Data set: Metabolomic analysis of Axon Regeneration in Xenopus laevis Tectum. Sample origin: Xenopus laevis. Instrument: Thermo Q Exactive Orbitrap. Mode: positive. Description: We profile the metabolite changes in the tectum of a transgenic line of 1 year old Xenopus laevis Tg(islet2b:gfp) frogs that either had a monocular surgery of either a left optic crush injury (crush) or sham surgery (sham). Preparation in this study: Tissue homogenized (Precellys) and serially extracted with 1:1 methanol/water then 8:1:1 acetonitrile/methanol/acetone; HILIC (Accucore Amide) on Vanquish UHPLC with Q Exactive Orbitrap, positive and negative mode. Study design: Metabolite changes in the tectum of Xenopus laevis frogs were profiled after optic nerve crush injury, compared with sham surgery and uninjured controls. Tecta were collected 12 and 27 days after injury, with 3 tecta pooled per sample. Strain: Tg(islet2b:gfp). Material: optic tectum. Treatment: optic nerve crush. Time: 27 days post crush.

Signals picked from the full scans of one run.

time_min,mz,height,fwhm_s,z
13.17,212.148,7.4e5,6,1
13.17,123.079,7.1e5,6,1
13.17,263.088,7.0e5,6,1
13.17,217.104,6.9e5,6,-
13.17,664.460,6.4e5,7,1
13.17,139.123,6.3e5,7,1
13.17,488.356,5.9e5,7,1
13.17,215.125,5.8e5,7,1
13.17,313.197,5.8e5,6,1
13.17,300.200,5.7e5,7,1
13.17,278.232,5.6e5,7,-
13.17,344.226,5.6e5,7,1
13.17,256.174,5.5e5,7,-
13.17,153.138,5.4e5,6,1
13.17,708.486,5.3e5,7,1
13.17,388.252,5.3e5,7,1
13.17,203.175,5.2e5,5,1
13.17,116.107,4.5e5,6,-
13.17,328.232,4.3e5,6,1
13.17,432.279,4.3e5,6,1
13.17,132.102,4.1e5,5,-
13.17,305.156,4.0e5,6,1
13.17,337.145,3.9e5,5,1
13.17,261.130,3.9e5,6,1
13.17,322.134,3.9e5,6,1
13.17,90.092,3.7e5,6,-
13.17,346.309,3.6e5,5,1
13.17,350.165,3.6e5,6,1
13.17,84.064,3.5e5,5,-
13.17,277.113,3.5e5,6,1
13.17,312.288,3.5e5,4,1
13.17,444.330,3.4e5,7,1
13.17,326.252,3.3e5,7,1
13.17,349.182,3.0e5,6,-
13.17,354.284,2.9e5,6,1
13.17,155.144,2.9e5,5,-
13.17,158.153,2.8e5,7,-
13.17,278.066,2.8e5,4,2
13.17,141.138,2.7e5,6,-
13.17,752.513,2.6e5,7,1
13.17,557.177,2.6e5,5,1
13.17,255.156,2.5e5,8,-
13.17,378.197,2.5e5,6,-
13.17,318.291,2.5e5,5,-
13.17,448.361,2.4e5,6,1
13.17,331.208,2.4e5,7,-
13.17,472.361,2.4e5,6,1
13.17,476.305,2.3e5,7,1
13.17,291.215,2.3e5,7,1
13.17,350.325,2.3e5,6,1
13.17,119.118,2.2e5,8,-
13.17,393.208,2.1e5,6,-
13.17,280.299,2.1e5,5,-
13.17,796.539,2.1e5,7,1
13.17,428.335,2.1e5,6,-
13.17,314.304,2.0e5,6,-
13.17,372.258,2.0e5,6,-
13.17,116.143,2.0e5,6,-
13.17,336.309,2.0e5,6,-
13.17,118.086,2.0e5,6,-
13.17,270.314,2.0e5,7,1
13.17,602.235,1.9e5,5,1
13.17,391.192,1.9e5,6,1
13.17,69.045,1.9e5,4,-
13.17,202.179,1.9e5,6,-
13.17,302.283,1.9e5,4,-
13.17,474.290,1.8e5,6,1
13.17,157.169,1.8e5,6,-
13.17,133.076,1.7e5,7,-
13.17,389.176,1.7e5,6,1
13.17,228.268,1.7e5,6,-
13.17,97.040,1.6e5,6,-
13.17,495.089,1.6e5,6,1
13.17,168.113,1.6e5,6,-
13.17,537.337,1.6e5,6,-
13.17,437.234,1.6e5,7,-
13.17,560.414,1.5e5,6,-
13.17,364.341,1.5e5,7,-
13.17,144.138,1.5e5,6,-
13.17,520.331,1.5e5,7,-
13.17,155.154,1.5e5,6,-
13.17,416.284,1.5e5,5,-
13.17,368.424,1.5e5,6,-
13.17,460.274,1.5e5,7,-
13.17,127.123,1.5e5,6,-
13.17,122.096,1.4e5,7,-
13.17,217.077,1.4e5,6,-
13.17,408.243,1.4e5,6,1
13.17,378.356,1.4e5,8,-
13.17,173.078,1.4e5,6,-
13.17,142.159,1.4e5,6,-
13.17,205.079,1.4e5,6,-
13.17,183.162,1.4e5,5,-
13.17,513.355,1.4e5,8,-
13.17,141.102,1.4e5,5,-
13.17,264.195,1.4e5,5,-
13.17,254.195,1.4e5,6,-
13.17,380.212,1.3e5,7,-
13.17,348.325,1.3e5,7,-
13.17,374.340,1.3e5,5,-
13.17,581.364,1.3e5,6,1
13.17,321.130,1.3e5,6,-
13.17,105.104,1.3e5,5,-
13.17,200.200,1.3e5,4,-
13.17,625.389,1.2e5,6,-
13.17,205.190,1.2e5,7,-
13.17,420.330,1.2e5,6,-
13.17,81.988,1.2e5,3,-
13.17,322.294,1.2e5,8,-
13.17,400.304,1.2e5,7,-
13.17,128.143,1.2e5,7,-
13.17,272.294,1.2e5,5,-
13.17,174.185,1.2e5,6,-
13.17,564.357,1.2e5,6,-
13.19,87.092,1.3e6,4,-
13.19,300.325,1.3e6,5,1
13.19,296.294,6.6e5,4,1
13.19,115.123,5.1e5,4,-
13.19,342.335,2.6e5,5,1
13.19,597.338,2.5e5,4,1
13.19,270.278,2.3e5,5,-
13.19,318.278,2.3e5,5,1
13.19,493.312,1.9e5,5,-
13.19,516.388,1.8e5,5,1
13.19,553.312,1.7e5,5,1
13.19,387.085,1.7e5,6,1
13.19,330.314,1.6e5,6,-
13.19,106.046,1.6e5,4,-
13.19,641.364,1.5e5,5,1
13.19,371.091,1.5e5,5,-
13.19,409.182,1.5e5,4,-
13.19,254.283,1.4e5,5,-
13.19,340.320,1.4e5,4,-
13.19,126.127,1.4e5,4,-
13.19,326.377,1.3e5,4,-
13.19,121.016,1.3e5,7,-
13.19,449.285,1.2e5,4,-
13.20,210.169,2.1e5,7,-
13.20,295.087,1.4e5,8,-
13.20,106.086,1.2e5,6,-
13.22,195.122,3.7e5,7,-
13.22,277.077,2.8e5,7,-
13.22,238.200,2.2e5,6,-
13.22,233.174,2.0e5,7,-
13.22,744.651,1.6e5,7,1
13.22,429.403,1.6e5,6,-
13.22,226.951,1.2e5,8,-
13.39,79.990,4.0e5,5,-
13.39,81.045,2.7e5,6,-
13.39,115.123,2.1e5,6,-
13.41,296.242,6.4e5,5,1
13.41,240.180,5.5e5,5,1
13.41,193.133,4.0e5,5,1
13.41,118.123,4.0e5,5,1
13.41,87.092,3.5e5,4,-
13.41,250.200,2.9e5,4,1
13.41,268.211,2.8e5,6,1
13.41,251.184,2.7e5,5,1
13.41,212.149,2.5e5,6,-
13.41,278.232,2.5e5,4,-
13.41,222.169,2.2e5,6,-
13.41,95.061,2.2e5,6,-
13.41,97.076,1.9e5,5,-
13.41,195.122,1.2e5,5,-
13.41,429.403,1.2e5,4,1
13.43,105.042,1.5e6,5,1
13.43,298.309,1.5e6,4,1
13.43,88.112,1.3e6,4,-
13.43,144.982,1.0e6,4,1
13.43,282.314,1.0e6,4,1
13.43,167.154,8.4e5,4,-
13.43,304.299,8.1e5,4,1
13.43,300.325,6.5e5,4,1
13.43,100.112,6.4e5,6,-
13.43,256.299,6.2e5,4,1
13.43,79.990,6.0e5,3,-
13.43,360.361,4.8e5,5,1
13.43,146.117,4.1e5,4,-
13.43,336.273,3.4e5,5,1
13.43,296.294,3.3e5,4,1
13.43,203.175,2.6e5,5,-
13.43,217.104,2.1e5,5,-
13.43,132.102,2.1e5,4,-
13.43,346.309,2.0e5,4,1
13.43,312.288,1.9e5,4,-
13.43,116.107,1.6e5,5,-
13.43,342.335,1.6e5,4,1
13.43,158.153,1.6e5,5,-
13.43,337.145,1.4e5,5,-
13.43,215.125,1.3e5,5,-
13.43,119.118,1.3e5,5,-
13.43,270.278,1.2e5,5,-
13.45,576.408,1.6e6,4,1
13.45,308.242,1.6e6,4,1
13.45,196.205,1.6e6,4,1
13.45,620.435,1.6e6,4,1
13.45,532.382,1.5e6,4,1
13.45,353.144,1.4e6,4,1
13.45,182.190,1.3e6,3,1
13.45,130.159,1.3e6,6,1
13.45,664.461,1.2e6,4,1
13.45,125.107,1.2e6,4,1
13.45,139.123,1.1e6,4,1
13.45,111.092,1.0e6,5,1
13.45,263.088,9.8e5,3,1
13.45,388.253,9.2e5,4,1
13.45,273.166,8.7e5,4,1
13.45,300.201,8.5e5,4,1
13.45,344.227,8.5e5,4,1
13.45,488.356,8.5e5,4,1
13.45,708.487,7.8e5,4,1
13.45,256.174,7.2e5,4,1
13.45,432.279,6.3e5,4,1
13.45,313.197,6.3e5,4,1
13.45,153.138,6.2e5,4,1
13.45,476.305,5.1e5,4,1
13.45,326.252,4.6e5,4,1
13.45,349.182,4.2e5,4,1
13.45,305.156,4.1e5,4,1
13.45,444.330,4.1e5,4,1
13.45,331.208,3.6e5,4,-
13.45,393.208,3.5e5,4,1
13.45,277.113,3.5e5,3,1
13.45,752.513,3.4e5,5,1
13.45,114.128,3.3e5,5,1
13.45,581.364,3.2e5,4,1
13.45,625.390,3.2e5,5,1
13.45,168.157,3.1e5,4,-
13.45,520.331,2.9e5,4,1
13.45,537.338,2.8e5,4,1
13.45,437.234,2.8e5,4,-
13.45,493.312,2.7e5,4,1
13.45,474.290,2.7e5,4,1
13.45,141.138,2.6e5,6,-
13.45,261.130,2.5e5,3,-
13.45,328.232,2.3e5,5,1
13.45,481.260,2.1e5,4,-
13.45,460.275,2.1e5,5,1
13.45,291.215,1.9e5,6,-
13.45,597.338,1.8e5,4,1
13.45,796.539,1.8e5,6,1
13.45,472.362,1.6e5,5,1
13.45,279.083,1.6e5,3,-
13.45,371.091,1.6e5,4,1
13.45,669.416,1.6e5,4,1
13.45,103.131,1.6e5,6,-
13.45,354.284,1.5e5,5,-
13.45,157.169,1.5e5,4,-
13.45,556.440,1.5e5,4,-
13.45,239.148,1.4e5,4,-
13.45,713.442,1.4e5,5,-
13.45,641.364,1.4e5,4,1
13.45,400.304,1.4e5,5,1
13.45,526.430,1.4e5,4,-
13.45,142.159,1.3e5,4,-
13.45,202.179,1.3e5,5,-
13.45,468.388,1.3e5,4,-
13.45,114.066,1.2e5,4,-
13.45,387.086,1.2e5,6,1
13.52,282.314,1.6e6,4,1
13.52,167.154,1.5e6,4,1
13.52,113.107,1.5e6,4,-
13.52,102.128,1.5e6,4,1
13.52,304.299,1.4e6,4,1
13.52,324.150,1.3e6,4,1
13.52,273.166,1.3e6,5,-
13.52,79.990,1.1e6,4,-
13.52,256.299,1.0e6,4,1
13.52,300.325,1.0e6,3,1
13.52,75.100,9.5e5,4,-
13.52,146.117,7.4e5,3,1
13.52,353.144,6.4e5,4,1
13.52,87.100,5.7e5,4,-
13.52,360.361,5.5e5,4,1
13.52,296.294,5.4e5,3,1
13.52,111.092,5.2e5,4,1
13.52,263.088,5.2e5,4,1
13.52,95.061,4.8e5,4,-
13.52,118.123,4.6e5,4,-
13.52,100.112,4.6e5,4,-
13.52,217.104,4.5e5,5,1
13.52,296.242,4.4e5,4,1
13.52,139.123,4.1e5,4,-
13.52,182.190,3.9e5,4,-
13.52,203.175,3.8e5,4,1
13.52,153.138,3.6e5,4,-
13.52,240.180,3.5e5,4,-
13.52,132.102,3.5e5,3,-
13.52,336.273,3.3e5,4,-
13.52,305.156,3.2e5,5,1
13.52,123.079,3.0e5,4,-
13.52,312.288,2.9e5,4,1
13.52,103.095,2.6e5,4,-
13.52,116.107,2.6e5,4,-
13.52,215.125,2.5e5,4,-
13.52,342.335,2.5e5,3,-
13.52,277.113,2.5e5,4,-
13.52,346.309,2.4e5,4,1
13.52,193.133,2.3e5,4,-
13.52,97.076,2.3e5,4,-
13.52,493.311,2.2e5,4,1
13.52,349.182,2.2e5,4,1
13.52,114.128,2.1e5,4,-
13.52,597.338,2.1e5,4,-
13.52,155.144,2.0e5,5,-
13.52,553.312,1.9e5,4,-
13.52,280.299,1.9e5,4,1
13.52,581.364,1.8e5,4,1
13.52,270.278,1.8e5,4,-
13.52,314.304,1.8e5,4,-
13.52,268.211,1.8e5,4,-
13.52,89.116,1.8e5,5,-
13.52,318.278,1.7e5,3,-
13.52,119.118,1.7e5,3,-
13.52,641.364,1.7e5,4,1
13.52,87.092,1.6e5,4,-
13.52,330.314,1.5e5,4,-
13.52,250.200,1.5e5,4,-
13.52,302.283,1.5e5,4,-
13.52,255.156,1.4e5,3,-
13.52,328.232,1.4e5,4,-
13.52,318.291,1.3e5,4,-
13.52,337.145,1.3e5,4,-
13.52,74.098,1.3e5,7,-
13.52,254.283,1.3e5,6,-
13.52,228.268,1.2e5,4,-
13.52,685.390,1.2e5,4,1
13.52,365.156,1.2e5,4,-
13.64,312.288,1.9e5,8,-
13.64,155.144,1.4e5,8,-
13.67,88.112,9.2e5,6,-
13.67,79.990,5.7e5,5,-
13.67,87.092,3.8e5,4,-
13.67,115.123,1.9e5,4,-
13.69,664.461,1.6e6,4,1
13.69,100.112,1.5e6,4,1
13.69,488.356,1.5e6,4,1
13.69,273.166,1.5e6,3,1
13.69,353.144,1.3e6,4,1
13.69,388.253,1.3e6,4,1
13.69,344.227,1.2e6,4,1
13.69,708.487,1.2e6,4,1
13.69,300.201,1.2e6,4,1
13.69,360.361,1.1e6,3,1
13.69,256.174,9.6e5,4,1
13.69,263.088,9.5e5,3,1
13.69,296.242,8.8e5,3,1
13.69,432.279,8.7e5,4,1
13.69,240.180,8.5e5,3,1
13.69,326.252,8.4e5,4,1
13.69,193.133,8.4e5,3,1
13.69,305.156,8.0e5,4,1
13.69,153.138,7.7e5,3,1
13.69,476.305,7.3e5,4,1
13.69,114.128,6.8e5,4,-
13.69,118.122,6.6e5,3,1
13.69,256.299,6.5e5,5,1
13.69,444.330,6.4e5,4,1
13.69,81.045,6.4e5,4,-
13.69,141.138,6.3e5,4,-
13.69,752.513,6.2e5,4,1
13.69,123.079,6.0e5,4,-
13.69,331.208,5.9e5,4,1
13.69,313.197,5.9e5,5,1
13.69,95.061,5.6e5,3,-
13.69,393.208,5.4e5,4,1
13.69,268.211,5.3e5,3,1
13.69,251.184,5.3e5,3,1
13.69,144.982,5.2e5,3,-
13.69,336.273,5.2e5,3,1
13.69,349.182,5.2e5,4,1
13.69,328.232,5.2e5,3,1
13.69,97.076,4.5e5,4,-
13.69,261.130,4.1e5,3,1
13.69,217.104,4.1e5,5,-
13.69,212.148,4.0e5,3,-
13.69,291.215,4.0e5,4,1
13.69,520.331,3.8e5,4,1
13.69,222.169,3.7e5,4,-
13.69,389.176,3.6e5,4,1
13.69,493.312,3.6e5,4,1
13.69,460.275,3.5e5,4,1
13.69,474.290,3.5e5,4,1
13.69,250.200,3.4e5,3,1
13.69,354.284,3.4e5,4,1
13.69,437.234,3.3e5,4,1
13.69,472.362,3.3e5,3,1
13.69,796.539,3.1e5,4,1
13.69,564.357,3.1e5,4,-
13.69,557.177,3.1e5,3,1
13.69,372.258,3.1e5,4,-
13.69,157.169,3.0e5,4,-
13.69,195.122,2.9e5,3,-
13.69,516.388,2.9e5,3,1
13.69,146.980,2.8e5,3,-
13.69,215.125,2.8e5,5,-
13.69,537.338,2.8e5,4,1
13.69,155.154,2.8e5,3,-
13.69,277.113,2.7e5,3,1
13.69,416.284,2.7e5,3,-
